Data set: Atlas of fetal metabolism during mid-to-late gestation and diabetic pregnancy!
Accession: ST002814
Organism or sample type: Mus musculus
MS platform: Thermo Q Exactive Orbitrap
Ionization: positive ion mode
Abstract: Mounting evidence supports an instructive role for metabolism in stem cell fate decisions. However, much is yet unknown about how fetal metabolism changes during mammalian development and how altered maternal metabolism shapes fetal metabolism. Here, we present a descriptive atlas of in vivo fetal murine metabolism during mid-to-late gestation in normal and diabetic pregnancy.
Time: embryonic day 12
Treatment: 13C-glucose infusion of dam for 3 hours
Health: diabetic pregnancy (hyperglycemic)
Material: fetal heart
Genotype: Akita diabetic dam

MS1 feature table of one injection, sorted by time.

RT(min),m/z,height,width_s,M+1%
7.87,148.0501,3.7e4,31,-
7.87,150.0179,3.0e4,22,-
7.92,202.0700,1.4e5,22,-
7.92,367.0618,1.3e5,22,-
7.92,799.2388,1.1e5,22,54
7.92,339.1067,1.1e5,19,-
7.92,331.0684,1.1e5,19,-
7.92,309.0865,9.5e4,12,-
7.92,86.0961,9.0e4,25,-
7.92,654.2043,8.7e4,15,-
7.92,367.2199,8.5e4,16,-
7.92,197.1752,6.6e4,25,-
7.92,474.1496,6.6e4,22,-
7.92,175.0709,6.5e4,31,-
7.92,377.1490,5.4e4,22,-
7.92,160.0965,5.2e4,169,-
7.92,104.0618,5.2e4,19,-
7.92,91.2859,4.9e4,19,-
7.92,205.0855,4.7e4,44,-
7.92,179.0636,4.6e4,43,-
7.92,98.9820,4.2e4,25,-
7.92,422.2036,3.8e4,28,-
7.92,156.0413,3.4e4,22,-
7.92,166.1070,3.4e4,166,-
7.97,339.1414,1.5e5,19,-
7.97,550.2034,1.3e5,13,-
7.97,148.1072,1.0e5,25,-
7.97,354.1109,9.7e4,22,-
7.97,578.2249,9.2e4,13,-
7.97,91.7837,6.0e4,16,-
7.97,80.9732,5.9e4,22,-
7.97,148.0478,5.9e4,28,-
7.97,103.0584,5.5e4,28,-
7.97,170.0412,5.3e4,28,-
7.97,423.1816,3.9e4,82,-
7.97,149.1116,2.4e4,28,-
8.03,203.1136,1.2e5,19,-
8.03,367.2111,1.0e5,19,-
8.03,355.1138,8.0e4,22,-
8.03,513.1374,7.5e4,31,-
8.03,148.1091,6.8e4,31,-
8.03,421.1099,6.4e4,19,-
8.03,318.0469,4.9e4,19,-
8.03,175.1077,4.2e4,22,-
8.03,165.1384,3.9e4,35,-
8.08,297.5873,1.6e5,19,-
8.08,351.1086,1.3e5,16,-
8.08,336.1389,1.1e5,22,-
8.08,359.1672,1.0e5,19,-
8.08,325.1186,9.2e4,19,-
8.08,417.1415,6.0e4,16,-
8.08,164.0912,5.0e4,28,-
8.08,582.2085,4.5e4,12,-
8.08,134.0264,3.6e4,22,-
8.08,83.0607,3.4e4,66,-
8.08,134.0028,3.2e4,22,-
8.13,428.1773,1.5e5,19,27
8.13,381.1018,1.4e5,19,-
8.13,339.0916,1.4e5,19,-
8.13,246.0787,8.9e4,41,-
8.13,144.0652,7.6e4,22,-
8.13,263.0488,5.9e4,25,-
8.18,116.0342,1.7e5,19,-
8.18,88.0396,1.5e5,25,-
8.18,198.0365,1.3e5,16,-
8.18,198.0842,7.5e4,16,-
8.18,402.1534,6.7e4,25,40
8.18,358.1208,6.1e4,19,-
8.18,340.0951,6.0e4,19,-
8.18,117.0375,5.8e4,19,-
8.18,190.0254,5.7e4,13,-
8.18,188.1753,5.3e4,160,-
8.18,89.0430,5.1e4,19,-
8.18,102.1279,4.7e4,19,-
8.18,404.1601,4.6e4,16,-
8.18,384.1135,4.3e4,16,-
8.18,74.0240,3.1e4,16,-
8.18,341.0981,3.0e4,13,-
8.18,95.0606,1.1e4,16,-
8.24,156.0262,1.1e5,13,-
8.24,138.0578,7.8e4,13,-
8.24,178.0084,6.5e4,13,-
8.24,238.0914,6.5e4,41,-
8.24,511.0952,6.0e4,16,-
8.24,378.0678,5.3e4,16,-
8.24,271.1029,4.4e4,13,-
8.24,361.0731,4.3e4,16,-
8.24,157.0296,4.2e4,13,-
8.24,450.1569,4.0e4,13,-
8.24,340.0274,3.9e4,28,-
8.24,154.0439,3.8e4,686,-
8.24,302.0626,3.6e4,22,-
8.24,156.0823,3.4e4,25,-
8.24,456.1995,3.2e4,16,-
8.24,246.1553,3.2e4,13,-
8.24,212.1355,2.9e4,84,-
8.24,323.1008,2.9e4,16,-
8.24,187.0184,2.7e4,19,-
8.24,148.0036,2.7e4,19,-
8.24,156.1280,2.6e4,13,-
8.24,135.0663,2.6e4,54,-
8.24,169.1330,2.6e4,38,-
8.24,160.1329,2.4e4,87,-
8.24,189.1130,2.0e4,132,-
8.29,560.0774,1.5e5,19,21
8.29,168.0287,1.5e5,41,-
8.29,195.0026,8.9e4,16,-
8.29,306.0745,8.2e4,22,-
8.29,213.0938,8.0e4,140,-
8.29,157.0736,6.1e4,77,-
8.29,212.1160,5.2e4,28,-
8.29,239.1861,4.4e4,28,-
8.29,306.0575,4.3e4,16,-
8.29,476.1601,4.2e4,16,-
8.29,308.0637,3.2e4,19,-
8.29,122.0811,3.2e4,213,-
8.29,304.0993,3.0e4,13,-
8.29,179.0116,3.0e4,22,-
8.29,356.0858,3.0e4,19,-
8.29,345.1312,2.4e4,22,-
8.29,582.0591,2.2e4,13,-
8.29,191.1102,2.1e4,129,-
8.29,381.0778,2.1e4,25,-
8.29,161.0916,1.8e4,16,-
8.29,247.0918,1.5e4,16,-
8.35,431.0712,1.5e5,19,-
8.35,311.1155,1.3e5,22,-
8.35,312.1189,1.2e5,22,-
8.35,365.1042,1.2e5,28,15
8.35,282.1174,1.0e5,19,-
8.35,316.1324,9.1e4,22,-
8.35,313.1223,8.4e4,19,-
8.35,188.0547,8.3e4,19,-
8.35,176.0306,4.9e4,19,-
8.35,255.0081,4.7e4,16,-
8.35,317.1360,3.9e4,22,-
8.35,314.1256,3.7e4,19,-
8.35,156.0696,3.3e4,32,-
8.35,189.0581,3.1e4,16,-
8.35,318.1390,3.0e4,22,-
8.35,256.0936,3.0e4,32,-
8.35,288.0643,2.9e4,19,-
8.35,260.0869,2.9e4,12,-
8.35,315.1289,2.5e4,16,-
8.35,248.1693,2.3e4,138,-
8.35,164.0550,2.0e4,12,-
8.35,112.0506,1.7e4,32,-
8.35,417.0898,1.7e4,12,-
8.35,233.0260,1.6e4,19,-
8.40,205.0814,1.2e5,22,-
8.40,212.1267,8.4e4,66,-
8.40,741.1244,4.2e4,16,-
8.40,172.0714,3.9e4,32,-
8.40,292.1016,2.8e4,16,-
8.40,210.0604,2.1e4,22,-
8.40,165.1131,1.6e4,125,-
8.40,445.1114,1.6e4,16,-
8.45,325.0420,1.6e5,19,18
8.45,395.1079,1.0e5,19,-
8.45,216.0138,6.6e4,22,-
8.45,652.0510,3.5e4,16,-
8.45,284.2938,3.2e4,19,-
8.45,442.1839,3.1e4,19,-
8.45,347.0238,3.0e4,19,-
8.45,791.1517,1.8e4,19,-
8.45,338.3408,1.7e4,28,-
8.45,224.1276,1.2e4,295,-
8.50,630.0691,1.8e5,19,26
8.50,423.1294,1.7e5,16,12
8.50,423.0775,1.4e5,13,-
8.50,191.0657,1.3e5,19,-
8.50,256.2626,1.3e5,16,-
8.50,563.5493,1.2e5,13,-
8.50,297.2891,1.2e5,13,-
8.50,404.2055,1.1e5,13,-
8.50,819.1219,1.0e5,13,34
8.50,502.3148,6.0e4,10,-
8.50,260.0522,5.7e4,19,-
8.50,504.3220,5.1e4,10,-
8.50,300.0373,4.8e4,25,-
8.50,654.3293,4.4e4,13,-
8.50,342.0684,4.2e4,19,-
8.50,290.0194,4.1e4,16,-
8.50,288.2886,4.0e4,10,-
8.50,296.2575,3.6e4,19,-
8.50,841.1044,3.5e4,13,-
8.50,263.2361,3.3e4,13,-
8.50,298.2732,3.2e4,19,-
8.50,317.0636,3.0e4,32,-
8.50,422.0346,2.8e4,16,-
8.50,213.0396,2.8e4,16,-
8.50,278.2472,2.8e4,13,-
8.50,636.0884,1.8e4,13,-
8.50,282.0269,1.7e4,19,-
8.50,220.0809,1.7e4,38,-
8.50,324.1487,1.2e4,58,-
8.50,166.0860,1.1e4,139,-
8.55,615.1525,1.2e5,19,-
8.55,611.0969,9.9e4,19,54
8.55,614.1070,8.4e4,22,28
8.55,195.0422,6.8e4,22,-
8.55,613.1035,4.6e4,19,-
8.55,631.1332,3.6e4,22,-
8.55,180.0866,3.2e4,48,-
8.55,318.1287,2.9e4,64,-
8.55,343.1222,2.9e4,22,-
8.55,630.1288,2.2e4,16,-
8.55,618.1611,2.0e4,13,-
8.55,193.1330,1.9e4,324,-
8.55,146.0266,1.8e4,22,-
8.55,171.0048,1.6e4,13,-
8.55,389.2741,1.3e4,25,-
8.55,81.0451,1.2e4,45,-
8.55,117.0658,1.1e4,431,-
8.61,116.0706,1.3e5,95,-
8.61,212.0862,1.2e5,95,-
8.61,235.0918,9.4e4,22,-
8.61,184.0434,6.1e4,9,-
8.61,375.0428,5.7e4,16,-
8.61,771.0882,4.7e4,16,-
8.61,450.0171,3.2e4,16,-
8.61,212.0536,2.9e4,61,-
8.61,567.2157,2.9e4,25,-
8.61,156.0237,2.8e4,32,-
8.61,262.0678,2.5e4,16,-
8.61,192.1590,1.9e4,102,-
8.61,272.0870,1.7e4,16,-
8.61,175.0822,1.7e4,13,-
8.61,392.2858,1.4e4,102,-
8.61,244.1172,1.3e4,142,-
8.61,184.1087,1.1e4,19,-
8.66,749.1056,1.3e5,16,28
8.66,561.1954,6.7e4,22,47
8.66,262.1025,6.3e4,28,17
8.66,890.1244,5.7e4,13,-
8.66,382.1331,5.6e4,19,-
8.66,158.0807,4.2e4,169,-
8.66,494.0797,4.2e4,13,-
8.66,241.0481,3.7e4,19,-
8.66,912.1050,2.1e4,13,-
8.66,611.2309,2.0e4,19,-
8.66,296.0968,2.0e4,16,-
8.66,422.2230,1.9e4,22,-
8.66,564.2057,1.4e4,16,-
8.66,202.1069,1.2e4,38,-
8.66,212.3410,1.0e4,110,-
8.71,325.0913,1.8e5,22,8
8.71,569.0538,5.6e4,19,-
8.71,422.1252,4.0e4,25,-
8.71,142.0201,3.6e4,26,-
8.71,142.0452,3.6e4,23,-
8.71,142.0320,3.4e4,23,-
8.71,710.0725,2.3e4,19,-
8.71,541.1622,2.1e4,19,-
8.71,275.1704,1.7e4,16,-
8.71,312.1751,1.5e4,16,-
8.71,591.0356,1.3e4,16,-
8.71,317.1532,1.2e4,116,-
8.76,268.1019,8.9e4,22,-
8.76,220.0030,6.8e4,36,-
8.76,156.0701,3.5e4,68,-
8.76,319.1601,3.4e4,19,-
8.76,312.1306,2.3e4,26,-
8.76,143.0232,2.0e4,23,-
8.76,261.1543,2.0e4,23,-
8.76,289.1610,1.7e4,32,-
8.76,603.0290,1.5e4,13,-
8.82,587.0651,7.5e4,19,-
8.82,343.0110,6.8e4,26,-
8.82,706.1007,5.8e4,16,-
8.82,494.1317,5.6e4,23,-
8.82,466.0193,5.2e4,19,-
8.82,221.0763,4.5e4,19,-
8.82,728.0825,4.2e4,13,-
8.82,142.0064,3.9e4,23,-
8.82,204.1339,3.9e4,23,-
8.82,156.0546,3.3e4,51,-
8.82,142.0433,3.1e4,22,-
8.82,462.0084,2.8e4,16,-
8.82,609.0469,2.3e4,16,-
8.82,141.9799,2.2e4,26,-
8.82,290.0837,2.2e4,20,-
8.82,635.1499,1.9e4,20,-
8.82,607.0374,1.9e4,16,-
8.82,142.0032,1.7e4,16,-
8.82,231.0260,1.6e4,22,-
8.82,321.0006,1.6e4,23,-
8.82,431.0898,1.4e4,23,-
8.82,320.9911,1.3e4,16,-
8.82,260.9916,1.2e4,16,-
8.82,156.0496,1.2e4,32,-
8.82,189.1481,1.0e4,86,-
8.87,327.0079,1.1e5,29,-
8.87,205.0344,9.9e4,32,-
8.87,232.1398,9.6e4,23,-
8.87,468.0275,5.1e4,23,-
8.87,349.0532,5.1e4,20,-
8.87,179.9818,4.4e4,32,-
8.87,262.0256,3.4e4,29,-
8.87,141.9819,3.4e4,23,-
8.87,293.0832,3.1e4,16,-
8.87,364.9929,3.0e4,26,-
8.87,516.1140,2.8e4,23,-
8.87,183.1488,2.6e4,29,-
8.87,234.1443,2.4e4,29,-
8.87,490.0715,2.3e4,16,-
8.87,362.0175,2.2e4,19,-
8.87,488.0011,2.2e4,16,-
8.87,246.0483,2.0e4,29,-
8.87,111.0553,2.0e4,241,-
8.87,348.9900,2.0e4,20,-
8.87,347.0729,1.7e4,29,-
8.87,205.0219,1.7e4,19,-
8.87,245.0889,1.7e4,29,-
8.87,248.0868,1.6e4,26,-
8.87,201.9639,1.6e4,32,-
8.87,136.0966,1.5e4,23,-
8.87,449.1087,1.3e4,19,-
8.87,342.9731,1.2e4,16,-
8.87,256.1749,9.3e3,42,-
8.87,253.1790,7.7e3,26,-
8.92,212.1749,1.3e5,26,11
8.92,185.9898,1.3e5,32,-
8.92,375.0948,6.2e4,32,-
8.92,335.0726,6.0e4,20,-
8.92,262.1384,3.3e4,23,-
8.92,241.9850,2.6e4,29,-
8.92,220.9988,2.6e4,26,-
8.92,465.0765,2.4e4,16,-
8.92,120.9661,2.3e4,32,-
8.92,445.1635,2.1e4,29,-
8.92,248.0521,1.8e4,23,-
8.92,372.0444,1.7e4,13,-
8.92,171.0875,1.6e4,66,-
8.92,213.0151,1.6e4,20,-
8.92,338.0751,1.3e4,13,-
8.92,217.1541,1.1e4,13,-
8.98,324.0580,8.9e4,23,11
8.98,161.1280,7.1e4,26,-
8.98,338.0846,5.7e4,36,-
8.98,184.0238,5.5e4,20,-
8.98,207.9719,3.0e4,23,-
8.98,262.1496,2.6e4,32,-
8.98,346.0390,2.4e4,29,-
8.98,543.0731,2.4e4,17,-
8.98,253.0076,1.4e4,13,-
8.98,158.1647,9.9e3,39,-
9.04,186.1597,1.7e5,26,11
9.04,205.0815,5.2e4,20,-
9.04,304.1604,5.0e4,29,-
9.04,88.1125,4.2e4,23,-
9.04,209.0684,3.0e4,26,-
9.04,366.0798,2.5e4,29,-
9.04,156.1004,2.2e4,46,-
9.04,227.0628,1.8e4,16,-
9.04,142.1335,1.7e4,20,-
9.04,530.1491,1.5e4,13,-
9.04,252.0480,1.5e4,39,-
9.04,251.0538,1.4e4,49,-
9.04,215.1020,1.3e4,136,-
9.04,112.0506,1.1e4,20,-
9.09,244.0784,1.5e5,20,12
9.09,193.0943,9.2e4,23,-
9.09,389.1305,7.9e4,20,15
9.09,588.0849,6.5e4,16,-
9.09,402.0549,5.7e4,26,26
9.09,424.0368,3.5e4,23,-
9.09,198.0967,2.3e4,23,-
9.09,219.0261,2.2e4,17,-
9.09,156.0259,2.0e4,16,-
9.09,610.0672,1.9e4,13,-
9.09,301.0694,1.8e4,13,-
9.09,408.0748,1.7e4,20,-
9.09,216.0660,1.6e4,46,-
9.09,109.0286,1.5e4,17,-
9.09,405.0645,1.3e4,17,-
9.09,212.1481,1.2e4,26,-
9.09,405.1981,1.2e4,74,-
9.09,277.0939,8.1e3,17,-
9.15,227.2223,7.5e4,36,16
9.15,469.0482,5.2e4,20,-
9.15,249.0457,3.8e4,26,-
9.15,207.0051,1.9e4,20,-
9.15,179.9956,1.7e4,20,-
9.15,562.1525,1.4e4,13,-
9.15,260.0522,1.2e4,20,-
9.15,183.1012,1.2e4,614,-
9.15,200.1833,1.0e4,83,-
9.20,261.1202,4.3e4,81,-
9.20,178.9923,4.2e4,20,-
9.20,283.9663,1.5e4,29,-
9.20,116.1070,1.2e4,62,-
9.20,447.3452,8.4e3,33,-
9.20,171.1200,7.7e3,26,-
9.20,142.1224,7.5e3,20,-
9.26,191.0658,1.7e5,20,14
9.26,243.0257,1.4e5,26,-
9.26,262.0396,6.6e4,20,-
9.26,264.0464,6.2e4,20,-
9.26,263.0430,4.8e4,20,-
